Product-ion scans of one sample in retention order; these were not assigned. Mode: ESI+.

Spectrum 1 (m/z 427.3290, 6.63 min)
121.0710 ... 999
233.2028 ... 605
165.0997 ... 466
89.0644 ... 267
133.0928 ... 245
277.2313 ... 242
147.0881 ... 236
315.1978 ... 131
234.2055 ... 124
209.1284 ... 117

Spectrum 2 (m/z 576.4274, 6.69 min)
277.2241 ... 999
133.0894 ... 812
233.1968 ... 800
165.0954 ... 449
89.0620 ... 422
177.1173 ... 349
121.0679 ... 341
559.3998 ... 311
447.2716 ... 228
147.0844 ... 227

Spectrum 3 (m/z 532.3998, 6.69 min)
277.2241 ... 999
233.1966 ... 962
133.0894 ... 838
165.0956 ... 628
121.0678 ... 554
89.0621 ... 455
403.2441 ... 417
177.1173 ... 324
515.3722 ... 287
147.0843 ... 273

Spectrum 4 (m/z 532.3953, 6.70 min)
277.2219 ... 999
233.1948 ... 913
133.0883 ... 846
165.0941 ... 647
121.0669 ... 642
89.0615 ... 484
403.2408 ... 428
177.1162 ... 322
515.3678 ... 280
147.0831 ... 279

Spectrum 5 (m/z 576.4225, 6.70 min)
277.2217 ... 999
133.0883 ... 834
233.1949 ... 745
165.0940 ... 484
89.0613 ... 449
121.0668 ... 411
177.1162 ... 364
559.3950 ... 308
447.2675 ... 266
147.0832 ... 230

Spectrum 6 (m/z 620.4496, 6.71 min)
277.2219 ... 999
133.0883 ... 871
233.1947 ... 651
89.0614 ... 466
177.1159 ... 415
165.0943 ... 414
603.4222 ... 360
121.0669 ... 302
620.4498 ... 217
147.0832 ... 213

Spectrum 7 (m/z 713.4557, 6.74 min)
713.4559 ... 999
133.0876 ... 7

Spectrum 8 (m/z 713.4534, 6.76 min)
713.4536 ... 999
711.4426 ... 6
133.0869 ... 5

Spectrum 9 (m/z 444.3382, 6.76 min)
121.0656 ... 999
165.0927 ... 670
233.1936 ... 558
315.1831 ... 543
133.0874 ... 455
277.2203 ... 359
89.0602 ... 281
209.1201 ... 244
147.0825 ... 216
316.1912 ... 141

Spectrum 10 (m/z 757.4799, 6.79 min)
757.4800 ... 999
133.0878 ... 10
755.4678 ... 8
754.5274 ... 7
177.1132 ... 7

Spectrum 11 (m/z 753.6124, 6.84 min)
359.2989 ... 999
360.3024 ... 285
341.2880 ... 181
323.2772 ... 122
149.1339 ... 114
195.1405 ... 107
163.1498 ... 88
249.1882 ... 82
263.2037 ... 76
135.1182 ... 69

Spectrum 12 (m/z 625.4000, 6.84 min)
622.0361 ... 999
625.3994 ... 672
623.0385 ... 247
540.0123 ... 117
477.9963 ... 50
558.0231 ... 46

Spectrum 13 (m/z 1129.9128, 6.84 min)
359.2988 ... 999
360.3025 ... 256
341.2882 ... 129
323.2779 ... 49
195.1400 ... 39
342.2921 ... 37
361.3047 ... 37

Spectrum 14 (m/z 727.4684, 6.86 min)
727.4691 ... 999

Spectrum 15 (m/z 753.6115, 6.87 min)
359.2983 ... 999
360.3028 ... 239
341.2884 ... 189
149.1339 ... 130
195.1407 ... 114
323.2772 ... 112
249.1878 ... 104
163.1498 ... 93
177.1657 ... 82
277.2193 ... 77

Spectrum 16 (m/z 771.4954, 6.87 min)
771.4954 ... 999
399.2923 ... 21
400.2978 ... 7

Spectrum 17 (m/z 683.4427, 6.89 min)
683.4420 ... 999

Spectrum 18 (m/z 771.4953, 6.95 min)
771.4959 ... 999
397.2751 ... 40
398.2811 ... 13

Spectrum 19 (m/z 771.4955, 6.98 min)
771.4956 ... 999
397.2732 ... 13
133.0854 ... 7

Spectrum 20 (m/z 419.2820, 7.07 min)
419.2817 ... 999
137.0611 ... 438
138.0638 ... 88
339.2253 ... 58
321.2132 ... 53
149.1325 ... 40
165.0956 ... 37
340.2308 ... 34
207.1076 ... 30
385.3486 ... 26

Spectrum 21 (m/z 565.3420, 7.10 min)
565.3414 ... 999
563.3690 ... 19
345.2370 ... 6
214.0837 ... 6
227.0911 ... 6

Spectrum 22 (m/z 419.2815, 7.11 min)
419.2815 ... 999
137.0608 ... 448
339.2237 ... 99
177.0929 ... 56
293.1393 ... 44
191.1068 ... 42
163.0780 ... 41
151.0784 ... 32
357.2351 ... 32
417.2496 ... 27

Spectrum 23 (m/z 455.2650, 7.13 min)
168.0824 ... 999
161.1336 ... 268
169.0878 ... 257
146.0987 ... 183
130.0877 ... 160
144.1022 ... 108
352.1988 ... 58
167.0759 ... 49
120.0847 ... 40
134.0982 ... 40

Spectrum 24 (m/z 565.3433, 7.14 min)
565.3455 ... 999
345.2436 ... 39
563.3579 ... 33

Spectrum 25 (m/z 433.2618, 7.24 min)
433.2628 ... 999
430.3291 ... 61
321.1340 ... 53
371.1911 ... 51
343.2295 ... 48
73.0281 ... 47
355.2163 ... 42
431.3285 ... 41

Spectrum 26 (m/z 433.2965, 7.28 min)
433.2979 ... 999
151.0748 ... 77
357.2834 ... 46

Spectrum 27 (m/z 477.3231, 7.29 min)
477.3250 ... 999
475.3063 ... 171
475.8068 ... 82
343.2297 ... 39
133.0878 ... 35
156.0768 ... 34
215.0960 ... 30

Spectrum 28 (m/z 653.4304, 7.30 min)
653.4320 ... 999
412.2850 ... 61
337.2456 ... 28
651.4111 ... 26
294.1519 ... 21
209.1331 ... 19
319.2422 ... 18

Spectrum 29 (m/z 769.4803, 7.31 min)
769.4801 ... 999
101.0610 ... 15
766.5405 ... 10
277.2097 ... 8

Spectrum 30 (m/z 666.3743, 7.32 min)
666.3728 ... 999
664.4626 ... 43
121.0662 ... 42
277.2146 ... 33
233.1939 ... 29
89.0579 ... 23

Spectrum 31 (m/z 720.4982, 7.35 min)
101.0604 ... 999
720.4966 ... 513
277.2219 ... 295
233.1929 ... 214
165.0939 ... 111
147.0829 ... 93
145.0875 ... 90
233.1412 ... 88
121.0669 ... 88
149.0963 ... 66

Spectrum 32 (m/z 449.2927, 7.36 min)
449.2924 ... 999
447.2741 ... 52
369.3139 ... 44
431.3148 ... 40

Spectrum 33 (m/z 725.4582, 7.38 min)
725.4642 ... 999
346.8855 ... 43

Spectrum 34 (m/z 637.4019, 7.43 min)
637.4011 ... 999
317.2145 ... 30
413.2479 ... 22
259.0970 ... 20
617.3631 ... 20
395.2361 ... 19
635.3709 ... 17
634.3831 ... 15
398.2698 ... 13

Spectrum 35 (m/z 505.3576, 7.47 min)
505.3557 ... 999
156.0779 ... 70
156.0115 ... 57
188.0665 ... 56
127.0379 ... 54
171.0664 ... 43
449.2987 ... 39
215.0872 ... 38
199.0916 ... 35
377.2787 ... 32

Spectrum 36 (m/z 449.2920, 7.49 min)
449.2919 ... 999
447.3149 ... 843
151.0786 ... 190
446.2421 ... 94
199.0974 ... 66
205.1218 ... 57
331.2217 ... 50
135.0794 ... 45
447.2526 ... 45

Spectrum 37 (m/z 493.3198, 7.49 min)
493.3192 ... 999
491.3402 ... 958
156.0769 ... 60
490.2737 ... 60
155.0687 ... 56
491.2690 ... 48
227.1833 ... 38
80.9466 ... 32

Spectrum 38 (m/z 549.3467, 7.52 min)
549.3470 ... 999
323.2027 ... 204
318.1843 ... 100
317.1858 ... 59
336.2012 ... 44
547.3419 ... 37
296.9234 ... 36

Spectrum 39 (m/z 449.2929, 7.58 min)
449.2935 ... 999
447.3126 ... 270
165.0928 ... 59
447.2727 ... 45

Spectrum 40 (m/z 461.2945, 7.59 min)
461.2943 ... 999
225.0435 ... 367
223.0657 ... 363
281.0557 ... 290
299.0643 ... 283
405.2636 ... 259
224.0660 ... 158
207.0318 ... 118
375.2189 ... 99
406.2693 ... 90

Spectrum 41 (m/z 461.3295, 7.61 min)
461.3292 ... 999
405.2662 ... 117
375.2176 ... 56
171.0634 ... 51
127.0374 ... 49
112.0508 ... 47
207.0323 ... 41
83.0107 ... 40
142.0604 ... 34
223.0670 ... 31

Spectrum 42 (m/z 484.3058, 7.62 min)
484.3056 ... 999
482.3197 ... 387
375.1720 ... 107
177.1293 ... 104
147.0820 ... 97
319.1113 ... 97
121.0637 ... 96
233.1946 ... 90
481.2979 ... 58
199.0988 ... 50

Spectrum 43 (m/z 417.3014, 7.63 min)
417.3019 ... 999
361.2438 ... 167
415.2642 ... 110
331.1937 ... 97
111.0423 ... 91
360.2311 ... 76
415.7538 ... 65
305.1760 ... 62
107.0873 ... 47
95.0855 ... 46

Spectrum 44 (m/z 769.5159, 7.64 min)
769.5158 ... 999
372.2525 ... 6
165.0947 ... 5

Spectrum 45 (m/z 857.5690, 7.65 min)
857.5698 ... 999
854.6000 ... 22
853.5920 ... 9
855.6054 ... 8
177.1123 ... 6
133.0880 ... 5

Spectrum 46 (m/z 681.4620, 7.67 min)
681.4626 ... 999

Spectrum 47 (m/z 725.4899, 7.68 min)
725.4890 ... 999

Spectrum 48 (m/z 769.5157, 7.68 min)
769.5162 ... 999
766.5558 ... 9
133.0880 ... 7

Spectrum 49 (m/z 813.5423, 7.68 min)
813.5427 ... 999
810.5748 ... 30
809.5626 ... 8
811.5225 ... 7
177.1138 ... 5
133.0862 ... 5

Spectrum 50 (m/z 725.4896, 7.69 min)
725.4889 ... 999

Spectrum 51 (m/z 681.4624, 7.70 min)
681.4625 ... 999
678.5023 ... 6

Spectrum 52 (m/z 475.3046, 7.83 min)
251.0497 ... 999
307.1122 ... 791
363.1755 ... 556
308.1146 ... 130
364.1797 ... 117
252.0529 ... 104

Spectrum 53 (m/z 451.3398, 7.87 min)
433.3299 ... 999
449.2919 ... 533
451.3421 ... 532
434.3329 ... 236
297.2401 ... 79
435.3269 ... 49
323.2212 ... 41
433.2712 ... 33

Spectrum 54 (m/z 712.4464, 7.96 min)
712.4437 ... 999
133.0865 ... 46
89.0617 ... 22
177.1153 ... 17
166.0916 ... 12
131.0712 ... 10
699.4115 ... 8
669.4371 ... 8
710.4314 ... 8
375.2057 ... 8

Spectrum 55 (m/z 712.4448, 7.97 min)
712.4448 ... 999
133.0875 ... 33
89.0622 ... 17
87.0465 ... 11
325.2158 ... 11
709.4400 ... 8
128.9572 ... 8
243.1265 ... 8

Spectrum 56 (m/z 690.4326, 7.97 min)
690.4311 ... 999
133.0880 ... 29
687.4297 ... 20
89.0585 ... 19
325.2187 ... 9
265.1225 ... 8
688.4555 ... 7
144.0770 ... 7
239.1089 ... 7
177.1132 ... 7

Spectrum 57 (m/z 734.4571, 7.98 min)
734.4592 ... 999
308.0920 ... 300
690.4328 ... 299
179.0511 ... 247
690.9296 ... 215
165.0934 ... 107
691.4305 ... 90
133.0862 ... 81
233.0674 ... 54
277.2225 ... 35

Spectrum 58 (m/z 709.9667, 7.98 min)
668.4211 ... 999
668.9254 ... 874
133.0897 ... 855
177.1117 ... 366
707.4778 ... 353
699.4077 ... 324
221.1398 ... 250

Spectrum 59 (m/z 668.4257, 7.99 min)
668.4253 ... 999
133.0879 ... 33
89.0623 ... 13
177.1145 ... 10
665.9202 ... 10
185.9928 ... 9
287.1466 ... 7
243.1188 ... 7
213.0953 ... 7
391.1935 ... 7

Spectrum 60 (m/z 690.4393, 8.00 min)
690.4406 ... 999
133.0878 ... 35
89.0619 ... 24
277.2213 ... 18
687.9347 ... 17
646.9233 ... 17
377.1596 ... 15
464.2951 ... 15
124.0825 ... 14
128.9548 ... 14

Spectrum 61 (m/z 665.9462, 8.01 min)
133.0886 ... 999
662.4488 ... 891
89.0620 ... 444
455.3004 ... 418
663.4633 ... 302
277.2252 ... 292
456.3108 ... 254
624.4004 ... 228
87.0455 ... 196

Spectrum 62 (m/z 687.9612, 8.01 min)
646.4160 ... 999
646.9039 ... 595
128.9558 ... 578
133.0873 ... 370
233.1958 ... 296
478.2877 ... 256
277.2224 ... 248

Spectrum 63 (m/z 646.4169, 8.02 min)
646.4153 ... 999
89.0615 ... 22
133.0868 ... 15
644.4083 ... 9
644.0303 ... 9
177.1182 ... 9
199.1004 ... 8
128.9577 ... 8
643.9057 ... 6
259.1335 ... 6

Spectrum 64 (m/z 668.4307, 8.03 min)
668.4322 ... 999
624.8951 ... 28
528.8340 ... 23

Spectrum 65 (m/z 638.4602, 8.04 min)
414.3129 ... 999
415.3162 ... 321
339.2793 ... 308
321.2684 ... 192
215.1846 ... 117
201.1697 ... 117
340.2809 ... 116
161.1366 ... 101
147.1218 ... 84
149.1368 ... 77

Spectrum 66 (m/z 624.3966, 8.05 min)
622.0400 ... 999
540.0164 ... 124
624.3955 ... 100
477.9973 ... 46
558.0276 ... 40

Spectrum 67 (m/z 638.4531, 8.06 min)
414.3088 ... 999
415.3105 ... 427
339.2743 ... 336
215.1827 ... 135
321.2628 ... 124
161.1349 ... 97
602.8923 ... 90
158.0836 ... 88
322.2685 ... 86
201.1654 ... 78

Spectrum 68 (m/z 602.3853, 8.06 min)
602.3821 ... 999
133.0869 ... 20
128.9548 ... 15
599.8762 ... 13
199.0946 ... 12
89.0599 ... 11
239.1122 ... 11
485.3651 ... 10

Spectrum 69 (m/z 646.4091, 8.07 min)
646.4088 ... 999
602.3820 ... 61
177.1150 ... 61
644.0204 ... 55
128.9539 ... 51
603.3804 ... 46

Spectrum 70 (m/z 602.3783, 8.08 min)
602.3773 ... 999
485.3690 ... 45
159.1194 ... 19
133.0874 ... 19
177.1191 ... 18
599.3688 ... 17
131.0857 ... 13

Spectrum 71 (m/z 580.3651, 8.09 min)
580.3642 ... 999
133.0871 ... 15
577.3585 ... 13
213.0972 ... 11
345.2348 ... 11

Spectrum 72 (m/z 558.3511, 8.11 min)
558.3480 ... 999
133.0871 ... 45
233.1909 ... 21
89.0609 ... 18
128.9525 ... 17
185.9951 ... 17

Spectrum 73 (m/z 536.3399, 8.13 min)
536.3386 ... 999
133.0881 ... 69
213.0940 ... 40
128.9534 ... 40
497.2692 ... 34

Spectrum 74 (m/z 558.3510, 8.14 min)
558.3529 ... 999
80.9510 ... 89
89.0608 ... 54
556.3499 ... 54
158.9640 ... 53

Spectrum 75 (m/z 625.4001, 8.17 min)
622.0350 ... 999
623.0372 ... 250
540.0129 ... 123
625.3994 ... 68
477.9945 ... 55
558.0259 ... 43

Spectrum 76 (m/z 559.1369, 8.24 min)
559.1370 ... 999
301.2162 ... 152
223.0671 ... 127
357.0711 ... 122
283.0531 ... 72
358.0721 ... 69
268.9991 ... 54
356.0726 ... 49
225.0594 ... 48
355.0722 ... 43

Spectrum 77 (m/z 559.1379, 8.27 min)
559.1387 ... 999
301.2180 ... 215
358.0760 ... 103
357.0728 ... 83
225.0581 ... 73
223.0626 ... 73
356.0733 ... 70
209.0349 ... 56
207.0363 ... 48
267.0024 ... 43

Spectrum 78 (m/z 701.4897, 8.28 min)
701.4887 ... 999
80.9476 ... 37
361.2373 ... 34

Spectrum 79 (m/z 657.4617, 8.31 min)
327.2305 ... 999
657.4648 ... 926
328.2352 ... 163
377.2474 ... 121
378.2432 ... 89
336.1853 ... 70
351.2290 ... 66
355.1916 ... 60
185.0130 ... 59
259.0958 ... 51

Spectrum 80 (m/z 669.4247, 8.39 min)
669.4283 ... 999
327.2311 ... 58
667.4166 ... 48
305.2390 ... 29
608.3694 ... 27

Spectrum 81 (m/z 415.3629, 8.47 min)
151.0759 ... 999
191.1092 ... 320
152.0814 ... 155
123.0823 ... 110
177.0949 ... 99
205.1225 ... 81
192.1161 ... 50
166.0939 ... 46

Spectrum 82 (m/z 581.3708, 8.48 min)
581.3723 ... 999
355.2648 ... 177
309.2604 ... 70
161.1326 ... 60
310.2650 ... 54
356.2661 ... 54
337.2583 ... 46
245.1553 ... 44
397.3811 ... 35
199.1572 ... 25

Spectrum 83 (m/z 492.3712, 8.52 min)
492.3721 ... 999
292.1909 ... 695
421.3328 ... 228
422.3384 ... 104
293.1943 ... 85
403.3215 ... 56

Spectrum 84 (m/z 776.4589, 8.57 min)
245.1670 ... 999
156.0121 ... 868
341.2726 ... 543
85.0291 ... 427
418.1837 ... 297
202.1602 ... 188
246.1714 ... 187
261.1633 ... 167
241.1021 ... 141
263.1769 ... 122

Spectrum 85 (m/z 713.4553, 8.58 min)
713.4517 ... 999
711.5210 ... 253
711.9332 ... 57
177.1141 ... 50
337.2379 ... 48
414.3037 ... 41
711.4467 ... 38
128.9533 ... 34
587.8827 ... 32

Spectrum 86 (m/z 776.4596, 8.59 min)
156.0130 ... 999
245.1668 ... 792
341.2728 ... 395
85.0290 ... 314
418.1848 ... 292
202.1614 ... 207
261.1621 ... 193
189.1028 ... 192
342.2774 ... 168
246.1692 ... 131

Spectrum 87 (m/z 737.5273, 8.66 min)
737.5248 ... 999
251.1039 ... 93
735.4969 ... 83
603.3976 ... 58
736.0066 ... 57
625.3875 ... 56
604.4111 ... 47
419.2583 ... 44
89.0608 ... 41
626.3965 ... 41

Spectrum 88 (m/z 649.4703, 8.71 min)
649.4722 ... 999
646.4056 ... 223
646.9105 ... 159
647.3986 ... 113
277.2195 ... 43
184.8906 ... 35
647.9124 ... 33

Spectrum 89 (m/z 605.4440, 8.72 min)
605.4447 ... 999
602.3752 ... 116
603.3836 ... 100
602.8755 ... 61
397.2787 ... 35
398.2784 ... 29
229.1251 ... 20

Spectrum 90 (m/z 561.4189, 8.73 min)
561.4186 ... 999
559.1292 ... 82
184.8903 ... 52
559.5349 ... 27
242.8576 ... 27

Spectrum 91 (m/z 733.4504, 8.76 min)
733.4514 ... 999
414.3038 ... 119
277.2171 ... 60
117.0907 ... 46
133.0876 ... 46

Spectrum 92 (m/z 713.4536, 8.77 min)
711.4352 ... 999
711.9388 ... 997
713.4521 ... 563

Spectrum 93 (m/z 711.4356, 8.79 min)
711.4336 ... 999
708.4851 ... 59
708.9600 ... 49
681.4283 ... 39
377.7254 ... 36
277.2164 ... 34
339.2509 ... 29
681.9298 ... 28
133.0853 ... 27
333.1976 ... 26

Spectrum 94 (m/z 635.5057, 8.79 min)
633.1556 ... 999
635.5062 ... 372
329.2446 ... 44

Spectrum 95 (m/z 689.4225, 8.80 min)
689.4207 ... 999
357.2791 ... 25
277.2188 ... 24
451.2333 ... 17
233.1935 ... 17
407.2061 ... 16
633.1572 ... 16
165.0924 ... 14
687.4545 ... 11
339.2703 ... 10

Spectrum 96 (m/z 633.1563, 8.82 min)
633.1557 ... 999
357.0706 ... 227
356.0739 ... 100
355.0717 ... 71
223.0651 ... 64
225.0647 ... 62
281.0545 ... 53
287.0069 ... 52
282.0519 ... 38
358.0738 ... 36

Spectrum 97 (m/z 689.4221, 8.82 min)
689.4232 ... 999
357.2798 ... 54
358.2902 ... 42
277.2181 ... 41
281.2537 ... 33
233.1918 ... 32
633.1556 ... 28
282.2560 ... 27
355.2642 ... 26
189.1656 ... 24

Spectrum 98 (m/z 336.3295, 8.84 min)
336.3293 ... 999
280.2712 ... 143
184.8903 ... 82
95.0870 ... 70
97.1018 ... 67
83.0867 ... 64
95.0509 ... 60
123.0769 ... 46

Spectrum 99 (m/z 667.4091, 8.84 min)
667.4084 ... 999
524.5113 ... 49
277.2205 ... 42
233.1916 ... 36
133.0873 ... 33
369.2424 ... 25
337.2527 ... 22
355.2700 ... 22

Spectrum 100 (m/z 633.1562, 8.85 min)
633.1549 ... 999
223.0645 ... 167
357.0675 ... 152
356.0712 ... 116
630.3701 ... 95
355.0758 ... 91
630.8665 ... 90
358.0755 ... 68
225.0629 ... 64
287.0097 ... 61

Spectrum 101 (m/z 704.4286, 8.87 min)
704.4272 ... 999
407.2126 ... 57
177.1093 ... 57
623.3901 ... 55
667.4086 ... 44

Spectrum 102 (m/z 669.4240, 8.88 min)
669.4252 ... 999
667.4124 ... 235
667.9124 ... 193
667.4969 ... 160
526.5146 ... 30
355.2726 ... 29
525.5190 ... 29
121.0663 ... 27
137.0106 ... 22

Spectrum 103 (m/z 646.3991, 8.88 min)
355.2650 ... 999
646.3992 ... 932
309.2634 ... 357
357.2800 ... 333
356.2709 ... 168
337.2515 ... 157
643.4022 ... 147
165.0932 ... 144
310.2586 ... 117
333.2007 ... 115

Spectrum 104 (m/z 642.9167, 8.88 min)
355.2670 ... 999
309.2576 ... 243
357.2857 ... 216
641.3737 ... 187
163.1481 ... 152
184.8911 ... 136
245.1591 ... 125
338.2699 ... 122

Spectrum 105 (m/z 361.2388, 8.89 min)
361.2392 ... 999
184.8884 ... 94
95.0841 ... 63

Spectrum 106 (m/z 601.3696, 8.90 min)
601.3689 ... 999
233.1888 ... 18
598.4059 ... 10
121.0670 ... 9

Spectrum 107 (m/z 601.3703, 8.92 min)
601.3683 ... 999
277.2175 ... 42
184.8929 ... 22
233.1937 ... 21
599.4343 ... 20
165.0893 ... 19
121.0677 ... 18
598.4156 ... 15
545.8087 ... 13

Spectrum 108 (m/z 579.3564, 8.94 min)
579.3547 ... 999
121.0634 ... 15
233.1917 ... 15
165.0936 ... 12
277.2188 ... 9
87.0446 ... 9
523.2747 ... 8

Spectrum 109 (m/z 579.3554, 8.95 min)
579.3556 ... 999
147.0806 ... 21
577.3722 ... 20
233.1947 ... 19
354.0744 ... 17
277.2217 ... 14
149.0943 ... 14
165.0899 ... 14

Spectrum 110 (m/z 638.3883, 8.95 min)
638.3903 ... 999
636.1592 ... 97
635.1589 ... 94
601.8766 ... 54
233.1919 ... 45
581.3629 ... 39

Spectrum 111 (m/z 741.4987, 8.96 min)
741.4984 ... 999

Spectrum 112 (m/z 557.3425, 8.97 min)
557.3418 ... 999
147.0814 ... 20
281.0559 ... 18
233.1940 ... 16
158.9651 ... 14
121.0672 ... 12

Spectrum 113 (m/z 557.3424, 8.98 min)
557.3435 ... 999
184.8889 ... 36
233.1927 ... 27
223.0645 ... 27

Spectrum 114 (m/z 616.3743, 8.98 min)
616.3740 ... 999
540.0117 ... 536
477.9915 ... 270
558.0223 ... 249
455.9949 ... 161
393.9728 ... 112
475.9846 ... 107
311.9505 ... 105
415.9781 ... 88
331.9556 ... 84

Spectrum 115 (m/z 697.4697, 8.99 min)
697.4703 ... 999
694.5175 ... 116
695.5235 ... 62

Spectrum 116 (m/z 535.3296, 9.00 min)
535.3302 ... 999
495.3068 ... 185
282.2815 ... 147
184.8891 ... 53
283.2834 ... 53
397.3952 ... 48
128.9550 ... 43
496.3124 ... 41
199.0987 ... 39
278.2198 ... 36

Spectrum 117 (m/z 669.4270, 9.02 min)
669.4245 ... 999
357.2833 ... 126
355.2634 ... 91
371.2618 ... 81
358.2850 ... 31
372.2607 ... 30
261.2261 ... 24
109.1011 ... 23
339.2681 ... 23

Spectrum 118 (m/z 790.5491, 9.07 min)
790.5494 ... 999
164.9220 ... 25
89.0597 ... 20

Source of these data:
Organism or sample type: Homo sapiens
MS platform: maXis
Preparation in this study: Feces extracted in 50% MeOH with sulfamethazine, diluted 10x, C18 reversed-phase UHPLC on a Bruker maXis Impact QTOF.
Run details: material: feces; method: C18 RP-UHPLC, Bruker maXis Impact; treatment: with buffer; extract: 50% methanol; clinical group: HIV infection with opioid and methamphetamine addiction
Dataset: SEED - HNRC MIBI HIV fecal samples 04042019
